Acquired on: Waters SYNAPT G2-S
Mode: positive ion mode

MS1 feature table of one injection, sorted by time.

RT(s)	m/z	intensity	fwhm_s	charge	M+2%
318	268.2630	5.8e3	64	1	-
318	544.2646	4.3e3	26	1	-
318	330.2261	4.2e3	33	-	-
318	688.3407	4.0e3	29	1	-
318	334.0849	3.6e3	29	-	-
318	606.2953	3.1e3	29	-	-
318	596.2973	2.7e3	38	1	-
318	323.1957	2.3e3	74	-	-
318	601.3324	2.2e3	26	-	-
318	112.0509	1.4e3	29	-	-
318	189.1341	1.4e3	42	-	-
318	371.3257	1.4e3	62	-	-
318	212.2005	1.2e3	59	-	-
318	342.0171	1.1e3	54	-	-
318	184.1698	1.1e3	62	-	-
318	580.3044	9.7e2	29	-	-
318	430.3871	9.5e2	62	-	-
318	248.1497	9.2e2	79	-	-
318	175.1473	8.8e2	38	-	-
322	363.2868	7.3e3	21	-	-
322	697.2115	6.8e3	12	-	-
322	317.0622	6.2e3	21	-	-
322	421.2698	6.1e3	38	-	-
322	558.2934	5.8e3	26	-	-
322	721.5031	5.8e3	93	-	-
322	335.0726	5.8e3	21	-	-
322	441.2385	5.6e3	33	1	-
322	562.3233	5.0e3	17	-	-
322	664.3430	4.7e3	21	1	-
322	155.0107	4.7e3	25	-	-
322	155.9745	3.9e3	21	-	-
322	393.1572	3.8e3	29	-	-
322	560.3060	3.3e3	33	-	-
322	416.2991	3.2e3	33	-	-
322	429.3194	3.1e3	17	-	-
322	619.1618	2.5e3	16	-	-
322	321.0588	1.8e3	17	-	-
322	131.9303	1.8e3	21	-	-
322	343.2619	1.8e3	29	-	-
322	843.6772	1.8e3	21	-	-
322	261.0359	1.7e3	17	-	-
322	171.1161	1.3e3	88	-	-
322	187.1467	1.3e3	29	-	-
322	184.1804	1.1e3	71	-	-
322	608.3847	9.3e2	50	-	-
322	262.1797	7.4e2	24	-	-
322	348.2890	7.3e2	67	-	-
326	381.2495	4.8e3	16	-	-
326	644.3732	4.0e3	25	1	-
326	322.2113	3.8e3	51	-	-
326	318.2253	3.6e3	26	-	-
326	642.3573	3.3e3	16	-	-
326	762.2157	2.6e3	143	-	-
326	429.0872	2.4e3	239	-	-
326	634.2527	2.0e3	17	-	-
326	258.1699	2.0e3	45	-	-
326	224.1279	1.5e3	88	-	-
326	265.1547	6.9e2	26	-	-
326	209.2011	6.9e2	46	-	-
330	551.3042	4.8e3	17	1	-
330	601.2752	4.1e3	17	-	-
330	302.0627	3.7e3	21	-	-
330	327.2881	3.5e3	17	-	-
330	536.2360	3.4e3	17	-	-
330	569.3056	2.2e3	17	-	-
330	334.3372	2.2e3	253	-	-
330	406.3783	2.0e3	34	-	-
330	640.3408	2.0e3	24	-	-
330	286.0882	2.0e3	12	-	-
330	520.2631	1.9e3	45	-	-
330	675.2239	1.8e3	17	-	-
330	236.1640	1.6e3	45	-	-
330	359.2575	1.3e3	71	-	-
330	402.3559	1.0e3	29	-	-
330	609.2945	9.5e2	21	-	-
330	415.2507	8.6e2	36	-	-
334	616.3435	7.0e3	16	1	-
334	258.2785	2.8e3	101	-	-
334	633.3520	2.7e3	41	-	-
334	135.0916	2.5e3	16	-	-
334	619.2827	2.4e3	29	-	-
334	133.0861	1.5e3	88	-	-
334	371.2267	1.3e3	96	-	-
334	368.4239	1.2e3	201	-	-
334	170.1650	1.2e3	122	-	-
334	206.1179	1.1e3	36	-	-
334	532.2991	1.1e3	21	-	-
334	149.0236	8.7e2	38	-	-
334	740.4587	7.6e2	38	-	-
334	170.1289	6.9e2	33	-	-
339	337.2729	6.4e3	17	-	-
339	579.2900	4.7e3	17	-	-
339	374.2532	4.2e3	21	-	-
339	230.2476	4.2e3	117	-	-
339	561.2796	4.1e3	17	-	-
339	635.2549	3.7e3	16	-	-
339	309.2168	2.8e3	76	-	-
339	419.1817	2.8e3	17	-	-
339	477.2376	2.1e3	38	-	-
339	420.1886	2.0e3	12	-	-
339	229.0637	1.6e3	21	-	-
339	836.2443	1.2e3	46	-	-
339	688.2018	1.0e3	67	-	-
339	111.0920	1.0e3	79	-	-
339	723.5109	9.5e2	46	-	-
339	195.1859	8.5e2	41	-	-
339	324.1991	8.2e2	17	-	-
339	124.0872	7.5e2	21	-	-
342	125.1077	6.5e3	17	-	-
342	649.2127	5.6e3	17	-	-
342	633.2383	4.2e3	17	-	-
342	118.0866	4.2e3	93	-	-
342	249.1342	2.6e3	84	-	-
342	302.2173	2.2e3	17	-	-
342	166.0869	1.5e3	25	-	-
342	327.1996	1.5e3	88	-	-
342	212.2371	1.4e3	214	-	-
342	642.3646	1.2e3	21	-	-
342	346.3100	1.2e3	218	-	-
342	751.2168	1.1e3	29	-	-
342	125.0710	1.1e3	84	-	-
342	372.2343	1.0e3	21	-	-
342	149.0601	9.9e2	22	-	-
342	102.0378	8.4e2	17	-	-
342	459.2790	6.4e2	29	-	-
342	214.2528	6.0e2	29	-	-
342	784.5832	5.6e2	22	-	-
347	120.0812	4.8e3	25	-	-
347	304.1750	1.4e3	33	-	-
347	155.0820	1.4e3	21	-	-
347	182.1903	1.3e3	45	-	-
347	161.1072	1.3e3	22	-	-
347	688.1932	1.1e3	34	-	-
347	369.3825	1.1e3	41	-	-
347	142.0329	1.0e3	21	-	-
347	114.8935	8.3e2	38	-	-
347	177.1123	7.5e2	54	-	-
347	347.1831	6.8e2	33	-	-
347	689.3315	6.3e2	38	-	-
351	271.0740	7.2e3	17	-	-
351	295.0738	6.9e3	17	-	-
351	166.0324	6.2e3	17	-	-
351	225.0691	4.5e3	17	-	-
351	102.0918	4.3e3	25	-	-
351	648.3251	2.4e3	17	-	-
351	253.0639	2.3e3	17	-	-
351	227.0479	1.9e3	17	-	-
351	187.1453	1.6e3	24	-	-
351	220.0964	9.5e2	17	-	-
351	237.1954	7.6e2	38	-	-
351	522.5955	5.7e2	24	-	-
351	514.2785	5.1e2	16	-	-
356	516.2447	4.3e3	25	-	-
356	560.2712	3.9e3	36	-	-
356	472.2197	3.5e3	29	-	-
356	510.1744	3.2e3	16	-	-
356	598.2285	3.2e3	12	-	-
356	642.2534	3.0e3	29	-	-
356	428.1936	3.0e3	24	-	-
356	146.0273	2.8e3	21	-	-
356	692.3466	2.3e3	16	-	-
356	686.2793	2.1e3	24	-	-
356	447.2456	1.7e3	29	-	-
356	494.2006	1.1e3	21	-	-
356	209.1690	9.7e2	41	-	-
356	673.3395	7.7e2	84	-	-
356	388.3923	7.7e2	50	-	-
356	118.0654	5.3e2	16	-	-
359	422.1227	5.7e3	16	-	-
359	384.1677	4.6e3	21	-	-
359	155.9742	4.5e3	17	-	-
359	466.1486	3.5e3	16	-	-
359	266.1376	2.4e3	24	-	-
359	406.1490	2.2e3	16	-	-
359	114.9478	2.0e3	33	-	-
359	365.1546	1.8e3	34	-	-
359	377.9642	1.5e3	17	-	-
359	752.2329	1.5e3	79	-	-
359	112.8961	1.5e3	38	-	-
359	758.5750	1.3e3	21	-	-
359	529.8885	1.3e3	17	-	-
359	194.1171	1.2e3	76	-	-
359	338.1886	9.8e2	21	-	-
359	310.2195	8.9e2	50	-	-
359	340.1404	8.5e2	16	-	-
359	273.1661	8.4e2	41	-	-
359	286.3107	7.7e2	45	-	-
359	335.2345	7.5e2	21	-	-
359	140.0019	7.2e2	38	-	-
359	375.2141	6.3e2	24	-	-
359	199.1474	6.3e2	21	-	-
359	197.1304	5.7e2	29	-	-
359	133.0643	4.7e2	24	-	-
363	625.3622	4.5e3	16	-	-
363	460.2498	3.7e3	34	-	-
363	227.1852	3.3e3	16	-	-
363	217.1045	1.9e3	46	-	-
363	214.1433	1.7e3	16	-	-
363	124.0246	1.6e3	58	-	-
363	277.1039	1.4e3	46	-	-
